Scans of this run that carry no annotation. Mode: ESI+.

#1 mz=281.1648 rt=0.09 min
281.1642 (30), 239.1433 (3), 207.0906 (17), 206.0860 (10), 205.0845 (5), 203.0488 (1), 198.0920 (3), 158.9930 (2), 151.0476 (1), 151.0274 (100), 150.0258 (75), 149.0229 (66), 123.0385 (3), 122.0297 (5), 121.0272 (6), 98.9770 (1), 95.0882 (1), 93.0336 (2), 84.0827 (2), 58.0728 (1)

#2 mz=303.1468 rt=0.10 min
303.1460 (100), 285.1768 (3), 268.1999 (10), 242.9430 (3), 240.9452 (6), 220.9694 (9), 214.1537 (5), 103.0931 (1), 59.0735 (3), 59.0654 (6), 59.0586 (4)

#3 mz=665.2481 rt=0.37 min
665.2458 (100), 648.2329 (5), 647.2321 (16), 630.2058 (2), 629.2560 (2), 629.2222 (5), 611.2116 (1), 605.2334 (2), 587.2198 (7), 569.2028 (2), 547.2476 (1), 547.2127 (1), 530.1941 (1), 529.2079 (9), 528.2006 (1), 512.1738 (2), 511.1924 (1), 461.1598 (3), 443.1440 (8), 333.1100 (5), 315.1316 (11), 315.0982 (5), 299.1075 (1), 298.1068 (1), 297.1217 (1), 270.1104 (1), 188.0696 (1), 114.8939 (1)

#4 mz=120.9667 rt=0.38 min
120.9634 (100), 79.9877 (14), 61.0644 (15), 61.0411 (4), 52.0076 (1)

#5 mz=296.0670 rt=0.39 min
296.0669 (67), 279.1593 (39), 243.1379 (3), 236.9918 (10), 236.0128 (1), 236.0008 (1), 213.9732 (6), 212.9798 (2), 212.8709 (2), 205.0850 (22), 198.0885 (3), 198.0524 (2), 166.0085 (5), 149.0226 (100), 139.9380 (2), 139.9163 (2), 137.9383 (1), 136.9416 (6), 121.0262 (3), 116.8925 (3), 114.8937 (41), 112.8954 (7), 104.1071 (7), 86.0972 (1), 57.0705 (1)

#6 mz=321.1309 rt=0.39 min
321.1307 (100), 262.7638 (1), 246.7830 (8), 244.7859 (2), 238.9836 (1), 238.9158 (5), 238.8819 (2), 236.9168 (1), 235.0306 (1), 223.0219 (1), 222.9878 (3), 222.9384 (5), 222.8967 (1), 220.9424 (9), 188.8241 (2), 186.8281 (2), 170.8581 (1), 140.9364 (6), 139.9376 (1), 138.9383 (15), 136.9408 (2), 114.8916 (6), 112.8945 (15), 98.9179 (1), 96.9208 (1)

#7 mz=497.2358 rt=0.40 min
497.2354 (100), 414.8987 (3), 398.9226 (13), 332.8929 (8), 316.9206 (35), 300.9463 (11), 234.9166 (17), 218.9426 (25), 136.9397 (35)

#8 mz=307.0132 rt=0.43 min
307.0116 (100), 290.1124 (1), 247.1277 (1), 247.0920 (1), 247.0571 (1), 232.9056 (1), 230.0809 (1), 225.1120 (1), 225.0873 (2), 225.0556 (1), 225.0454 (1), 209.0561 (2), 208.9971 (1), 208.9665 (3), 207.0120 (1), 193.0806 (1), 167.0848 (1), 166.9552 (2), 136.9415 (2), 114.8921 (1), 112.8955 (1)

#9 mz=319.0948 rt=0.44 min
319.0970 (100), 274.9093 (3), 258.9759 (1), 237.1205 (1), 237.1025 (1), 237.0388 (1), 236.9159 (13), 234.9182 (4), 233.0363 (3), 220.9412 (27), 220.9004 (3), 218.9436 (13), 176.8703 (1), 138.9917 (1), 138.9386 (50), 137.9442 (1), 136.9402 (32), 122.9234 (2), 121.0318 (1), 120.9669 (1), 112.8973 (1), 94.9298 (2)

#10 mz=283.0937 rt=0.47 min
283.0956 (100), 266.1653 (6), 265.2087 (2), 265.1727 (1), 265.1476 (4), 265.0996 (2), 251.1675 (2), 248.1369 (3), 247.1730 (2), 242.1069 (1), 223.1065 (1), 213.1462 (1), 213.1304 (2), 209.0969 (2), 207.0041 (1), 191.1163 (1), 181.0876 (2), 171.0261 (3), 153.0517 (1), 136.0791 (2), 135.0776 (2), 134.0681 (1), 119.0871 (3), 119.0481 (4), 114.9615 (5), 109.1046 (1), 107.0840 (2), 81.0656 (2)

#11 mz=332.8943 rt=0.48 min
332.8934 (36), 315.2087 (2), 315.1404 (2), 301.1219 (3), 297.2056 (2), 284.1536 (1), 284.1091 (1), 283.1053 (1), 273.1257 (1), 271.0729 (1), 265.1715 (1), 255.1946 (1), 251.1585 (1), 251.1080 (9), 251.0428 (9), 241.0977 (3), 235.0426 (5), 234.9171 (84), 234.1800 (1), 233.1552 (1), 232.9979 (1), 184.0956 (2), 183.1676 (1), 176.8698 (2), 168.9542 (1), 136.9396 (100), 135.1196 (2), 122.9287 (2)

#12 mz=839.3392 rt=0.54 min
839.3396 (14), 453.1668 (100), 425.1361 (37)

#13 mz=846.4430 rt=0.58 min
846.4415 (23), 432.2376 (49), 415.2109 (100), 413.8942 (1), 397.2015 (3), 295.1177 (3), 281.1386 (9), 135.0805 (4), 119.0858 (12)

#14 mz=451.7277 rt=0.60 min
434.3241 (75), 434.3015 (18), 417.3308 (70), 416.3178 (100), 415.3166 (9), 415.3008 (7), 341.2773 (8), 219.1294 (6)

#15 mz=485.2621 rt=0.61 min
485.2602 (100), 468.3372 (3), 468.1779 (1), 467.2637 (1), 450.3570 (1), 425.1433 (2), 385.3242 (1), 124.9937 (2), 119.0861 (1), 71.0620 (27)

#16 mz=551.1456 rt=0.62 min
551.1409 (18), 491.1170 (2), 469.1630 (1), 453.1667 (100)

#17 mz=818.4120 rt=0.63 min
818.4078 (47), 432.2372 (59), 415.2115 (100), 404.2045 (19), 397.1999 (2), 387.1796 (30), 295.1196 (1), 281.1378 (5), 267.1252 (2), 135.0801 (2), 119.0854 (10), 105.0698 (1)

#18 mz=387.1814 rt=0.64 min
369.1978 (1), 352.2085 (1), 331.1299 (100), 281.0994 (4), 275.0672 (10), 267.1190 (6), 231.0759 (6), 227.0460 (3), 219.1395 (2), 201.1242 (1), 175.0146 (32), 173.1349 (1), 159.1190 (1), 157.1013 (1), 147.0636 (2), 133.0633 (2), 129.0548 (2), 127.0354 (2), 121.0641 (9), 119.0840 (1), 119.0479 (2), 105.0696 (47), 103.0561 (2), 102.1269 (1), 93.0687 (1), 83.0529 (1), 77.0392 (2), 69.0368 (1)

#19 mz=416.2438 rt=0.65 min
398.2035 (3), 296.1217 (2), 295.1171 (1), 282.1417 (4), 281.1377 (3), 136.0835 (6), 135.0803 (10), 134.0677 (1), 133.0647 (2), 129.0549 (1), 120.0892 (61), 119.0859 (100), 118.0730 (1), 117.0696 (2), 108.0892 (1), 107.0864 (2), 91.0551 (2)

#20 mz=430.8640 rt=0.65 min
415.2120 (41), 414.1947 (13), 413.2462 (2), 413.2023 (4), 413.1862 (6), 396.1879 (2), 327.0804 (5), 297.1338 (91), 295.1140 (5), 279.1237 (27), 151.0730 (9), 135.0743 (2), 134.0662 (2), 133.0637 (100), 121.0998 (2), 119.0859 (15), 117.0641 (1), 111.0448 (2), 105.0735 (3)

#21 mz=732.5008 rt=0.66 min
732.5027 (10), 454.1705 (15), 453.1684 (11), 438.1944 (1), 432.2400 (1), 415.2102 (2), 318.3001 (100)

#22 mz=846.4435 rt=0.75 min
846.4413 (19), 432.2375 (40), 415.2107 (100), 397.1990 (2), 295.1158 (2), 281.1381 (8), 135.0802 (3), 119.0858 (10)

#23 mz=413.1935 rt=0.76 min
413.1990 (100), 396.3112 (11), 396.2951 (3), 395.2960 (8), 395.1964 (12), 395.1805 (3), 377.3085 (5), 359.2958 (4), 359.2757 (2), 284.1765 (5), 279.1359 (5), 279.1212 (35), 263.1313 (25), 227.1016 (6), 187.1088 (4), 181.0980 (3), 177.1186 (3), 157.0943 (2), 135.0822 (6), 133.0653 (85), 129.0534 (3), 119.0894 (10), 115.0770 (2), 111.0475 (4), 105.0727 (11), 69.0742 (2), 69.0376 (4), 59.0618 (4)

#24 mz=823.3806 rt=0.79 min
823.3782 (54), 455.1678 (2), 453.1648 (2), 437.1941 (100), 409.1736 (19)

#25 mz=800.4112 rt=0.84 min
800.4138 (43), 783.4172 (1), 522.2373 (4), 449.1469 (7), 432.2361 (28), 415.2101 (100), 397.2004 (2), 386.2097 (29), 369.1823 (54), 313.1209 (13), 281.1402 (6), 201.1266 (1), 135.0806 (3), 133.0636 (1), 119.0855 (8)

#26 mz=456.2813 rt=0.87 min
454.7320 (7), 439.3427 (80), 439.2458 (5), 421.3336 (100), 403.3185 (71), 393.3584 (6), 385.3113 (21), 375.3228 (26), 321.2453 (5), 305.2456 (7), 285.2314 (5), 279.2332 (9), 265.2143 (5), 230.2573 (8), 156.1373 (10), 119.0876 (9), 88.1130 (100), 60.0654 (8), 59.0633 (55)

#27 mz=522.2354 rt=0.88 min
522.2390 (22), 505.2147 (10), 466.1729 (2), 449.1500 (100), 393.0858 (38), 337.0243 (8), 260.9935 (4)

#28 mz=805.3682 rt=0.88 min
805.3686 (43), 527.1941 (1), 453.1661 (1), 437.1937 (100), 421.2213 (2), 407.1825 (2), 391.1753 (11), 301.1411 (1)

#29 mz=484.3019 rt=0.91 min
484.3044 (100), 467.3713 (17), 466.3719 (1), 449.3604 (21), 448.3558 (1), 431.3527 (19), 431.3081 (1), 421.3682 (1), 413.3407 (15), 403.3853 (1), 403.3564 (9), 395.3327 (2), 389.3404 (4), 387.3289 (1), 385.3585 (1), 385.3405 (1), 371.3325 (2), 367.2804 (1), 333.2695 (1), 291.2249 (1), 277.2195 (1), 273.2560 (1), 261.2523 (1), 217.1924 (1), 149.1366 (1), 133.0658 (1), 88.1131 (31)

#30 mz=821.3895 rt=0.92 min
821.3862 (57), 543.1639 (3), 479.2399 (10), 453.1692 (20), 438.2008 (1), 437.1924 (100), 435.1506 (1), 423.1570 (3), 407.2904 (1), 407.1807 (92)

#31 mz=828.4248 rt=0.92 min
828.4339 (58), 550.2682 (1), 544.1733 (1), 438.1944 (7), 437.1989 (5), 437.1746 (3), 432.2346 (22), 430.3191 (2), 424.1661 (2), 415.2135 (31), 414.2255 (100), 413.2553 (1), 413.2338 (1), 397.2006 (84), 281.1352 (4), 263.1270 (15), 247.1284 (1), 135.0786 (2), 119.0853 (14), 117.0747 (1)

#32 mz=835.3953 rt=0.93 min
835.3961 (96), 799.2023 (1), 493.2307 (2), 453.1654 (4), 450.1488 (2), 449.1462 (1), 439.2052 (1), 437.1924 (100), 423.1651 (2), 421.2928 (2), 421.2087 (76), 420.1842 (5), 419.1865 (4)

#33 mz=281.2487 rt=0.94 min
281.2474 (20), 263.2416 (5), 263.1963 (3), 263.1323 (4), 245.2249 (3), 235.2434 (3), 207.0900 (17), 206.0918 (8), 163.1476 (3), 151.1468 (2), 151.0737 (2), 151.0279 (66), 150.0267 (54), 149.0228 (37), 147.0659 (4), 137.1337 (2), 135.0800 (17), 133.0642 (100), 123.1157 (3), 123.0317 (3), 122.0343 (3), 121.0292 (5), 109.1060 (2), 107.0855 (4), 105.0697 (6), 97.1015 (2), 95.0886 (3), 69.0363 (2)

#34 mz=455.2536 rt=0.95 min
455.2531 (100), 437.3883 (1), 420.3230 (1), 395.2256 (1), 395.1461 (1), 384.2940 (1), 59.0626 (17)

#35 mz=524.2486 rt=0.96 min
524.2530 (24), 507.3689 (2), 507.2279 (8), 489.3632 (2), 451.1632 (100), 450.1510 (2), 449.1429 (1), 433.1546 (5), 395.1006 (20), 394.0891 (1), 387.1930 (5), 377.0882 (5), 366.1385 (1), 339.0360 (2), 331.1316 (9), 175.0143 (1)

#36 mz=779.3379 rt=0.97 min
779.3433 (41), 479.2418 (2), 437.1927 (100), 437.1422 (8), 436.1620 (4), 435.1611 (1), 416.2149 (2), 381.1408 (2), 381.1120 (8), 365.3190 (1), 365.1768 (1), 365.1373 (92), 351.1003 (1), 275.2749 (8), 274.2718 (8)

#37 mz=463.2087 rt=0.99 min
463.2151 (100), 445.3484 (7), 445.3133 (1), 433.1967 (4), 427.3202 (11), 422.1732 (9), 409.3135 (1), 409.2878 (1), 403.2552 (2), 403.2170 (2), 403.1398 (3), 381.1088 (9), 365.1388 (3), 341.0149 (2), 227.0276 (2), 221.1530 (1), 59.0625 (13)

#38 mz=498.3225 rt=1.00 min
498.3187 (100), 481.3601 (33), 481.2235 (4), 481.1950 (6), 481.1767 (17), 481.1559 (8), 463.3555 (28), 455.2175 (9), 445.3560 (8), 445.3373 (5), 445.3230 (5), 438.1923 (25), 427.3175 (8), 425.1302 (3), 425.1112 (3), 397.1273 (19), 372.9747 (10), 363.2386 (5), 347.1793 (3), 344.9318 (3), 301.1872 (4), 295.2262 (4), 283.1763 (13), 277.2151 (7), 171.1026 (3), 133.0857 (5), 102.1294 (19), 101.1060 (5)

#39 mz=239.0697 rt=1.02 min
222.1530 (6), 221.1087 (6), 197.1460 (5), 197.0933 (75), 181.1611 (11), 163.0777 (100), 157.0180 (10), 155.0909 (10), 155.0790 (15), 155.0408 (29), 152.0745 (14), 127.0527 (9), 123.0791 (13), 119.0869 (62), 110.0224 (16), 105.0346 (53), 95.0826 (15), 91.0547 (30), 77.0452 (3), 59.0578 (9), 55.0229 (15)

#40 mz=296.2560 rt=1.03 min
296.2552 (11), 279.1576 (26), 205.0856 (18), 149.0226 (100), 121.0274 (3), 93.0344 (1)

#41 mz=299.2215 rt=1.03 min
299.2183 (20), 281.2470 (100), 267.2067 (3), 263.2383 (12), 253.2533 (4), 253.2408 (3), 245.2247 (9), 239.1996 (5), 239.1315 (7), 235.2347 (4), 225.1870 (3), 198.1175 (3), 193.1584 (5), 186.9976 (13), 175.1423 (4), 161.1336 (3), 149.1304 (6), 147.1157 (4), 130.9379 (9), 123.1137 (4), 121.0993 (3), 97.1033 (3), 95.0844 (5), 83.0837 (6), 81.0701 (4), 69.0711 (3), 67.0559 (3), 57.0726 (4)

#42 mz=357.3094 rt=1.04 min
357.3110 (100), 340.2756 (9), 340.2353 (7), 340.1908 (12), 340.1734 (49), 339.2273 (7), 325.1776 (4), 322.2446 (4), 304.2308 (4), 297.2538 (6), 297.0337 (8), 284.1129 (30), 284.0955 (4), 283.1072 (8), 256.9694 (11), 255.1073 (8), 228.0513 (18), 228.0404 (4), 227.0450 (7), 219.1048 (5), 165.1248 (3), 135.0817 (9), 130.0701 (4), 121.1032 (4), 95.0840 (5), 88.1110 (5), 71.0859 (3), 59.0627 (78)

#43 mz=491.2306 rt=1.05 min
474.3946 (12), 474.2332 (21), 473.3593 (100), 473.1351 (12), 455.3539 (24), 455.3320 (20), 432.2507 (8), 432.2206 (80), 431.3383 (12), 431.2177 (53), 427.3702 (16), 413.3640 (12), 413.3195 (15), 408.3432 (4), 403.3625 (25), 363.2534 (15), 341.2482 (14), 321.1649 (3), 305.2509 (3), 305.2361 (13), 287.2421 (6), 217.1952 (8), 211.0926 (8), 161.1337 (5), 146.9790 (5), 121.0958 (8), 105.1111 (14), 59.0625 (41)

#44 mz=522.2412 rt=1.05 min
522.2454 (52), 505.3502 (4), 505.2691 (2), 505.2233 (48), 505.1876 (2), 504.3965 (6), 487.3683 (3), 487.3347 (2), 479.2170 (2), 449.1476 (100), 449.1115 (2), 393.0910 (41), 385.1689 (3), 337.0313 (2), 337.0194 (8), 279.2325 (2), 274.2747 (2), 268.9815 (1), 265.1037 (6), 260.9858 (3), 244.2575 (7), 190.1696 (1), 184.0743 (4), 147.1186 (2), 129.0580 (1), 119.0485 (1), 105.0706 (5), 88.1136 (1)

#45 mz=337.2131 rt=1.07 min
337.2150 (100), 319.2617 (3), 279.1867 (1), 279.0950 (4), 277.2127 (2), 254.1593 (1), 216.9574 (1), 201.0436 (1), 199.1201 (1), 197.1215 (1), 187.1140 (8), 161.1376 (1), 159.1148 (5), 157.1006 (2), 151.1199 (1), 144.1009 (1), 133.0634 (11), 119.0830 (1), 105.0731 (1), 59.0629 (54)

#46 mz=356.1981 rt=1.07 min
356.2021 (17), 339.2873 (5), 339.2729 (6), 339.2572 (8), 339.2254 (9), 339.1745 (100), 321.2474 (26), 307.2307 (2), 303.2376 (2), 303.2233 (2), 283.1089 (59), 282.2040 (2), 279.2181 (6), 279.1870 (6), 249.1819 (2), 227.0439 (28), 221.1510 (4), 207.1318 (2), 163.1198 (2), 151.1121 (2), 150.0254 (2), 149.1338 (2), 133.0997 (2), 133.0582 (3), 129.0699 (10), 128.0626 (4), 88.1137 (3), 59.0617 (3)

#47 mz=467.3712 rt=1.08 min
467.3660 (100), 450.2233 (3), 450.1827 (5), 450.1484 (15), 449.3664 (51), 431.3489 (94), 426.1391 (5), 414.3187 (3), 413.3422 (55), 407.2373 (5), 407.1646 (3), 403.3600 (35), 395.3330 (11), 389.3531 (6), 389.3395 (7), 386.3108 (4), 385.3446 (7), 343.2635 (10), 333.2727 (8), 319.2569 (5), 305.2448 (4), 265.2149 (10), 161.1349 (5), 159.1212 (4), 133.1042 (4), 71.0613 (3), 59.0640 (10), 55.0641 (4)

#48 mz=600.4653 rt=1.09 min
600.4642 (100), 583.4534 (3), 583.4296 (5), 583.2130 (2), 582.3986 (2), 565.4205 (7), 542.3274 (30), 542.2990 (2), 524.3091 (3), 497.1751 (2), 436.1486 (2), 415.2617 (18), 415.2382 (4), 357.2767 (2), 322.2419 (18), 321.2431 (18), 321.2035 (3), 302.1331 (5), 301.1478 (3), 301.1318 (2), 293.1436 (1), 288.2562 (3), 287.1358 (1), 274.2769 (14), 221.1348 (3), 184.0713 (4), 149.0248 (2), 104.1092 (2)

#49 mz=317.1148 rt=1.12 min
317.1148 (100), 300.2597 (21), 300.2205 (2), 299.2614 (2), 299.2476 (2), 299.2177 (2), 282.2509 (46), 281.2469 (5), 264.2420 (6), 263.2391 (3), 256.9656 (7), 254.2546 (3), 246.2325 (8), 236.2461 (1), 226.1858 (2), 222.2291 (1), 222.1923 (1), 166.1674 (1), 164.1514 (2), 163.1451 (2), 162.1398 (2), 156.1450 (1), 155.1422 (1), 148.1156 (1), 95.0864 (2), 83.0839 (1), 81.0722 (2), 57.0722 (2)

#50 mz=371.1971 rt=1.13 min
371.1993 (100), 354.2845 (1), 336.2578 (4), 311.2068 (1), 289.1460 (1), 275.2789 (3), 185.1345 (3), 175.0166 (1), 159.1158 (2), 157.0973 (2), 151.0731 (2), 133.0728 (1), 129.0608 (3), 119.0846 (1), 59.0622 (98)

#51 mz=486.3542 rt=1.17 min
486.3582 (100), 469.3790 (27), 469.3406 (2), 469.2779 (2), 469.1959 (4), 451.3721 (24), 451.3234 (3), 433.3662 (24), 423.3829 (6), 419.3076 (1), 419.2766 (1), 415.3552 (27), 407.3715 (3), 405.3691 (13), 405.3258 (1), 401.2973 (6), 399.2425 (3), 397.3400 (2), 391.3601 (3), 387.3618 (6), 383.1189 (5), 319.2595 (4), 297.2614 (3), 291.2246 (2), 281.2622 (3), 277.2095 (2), 147.1142 (2), 88.1131 (34)

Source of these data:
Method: positive mode QTOF
Run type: pooled QC
Dataset: Metabolomics Workbench ST000680 - GNPS - Functional genomics study on Non Alcoholic fatty liver disease (NAFLD) - part III
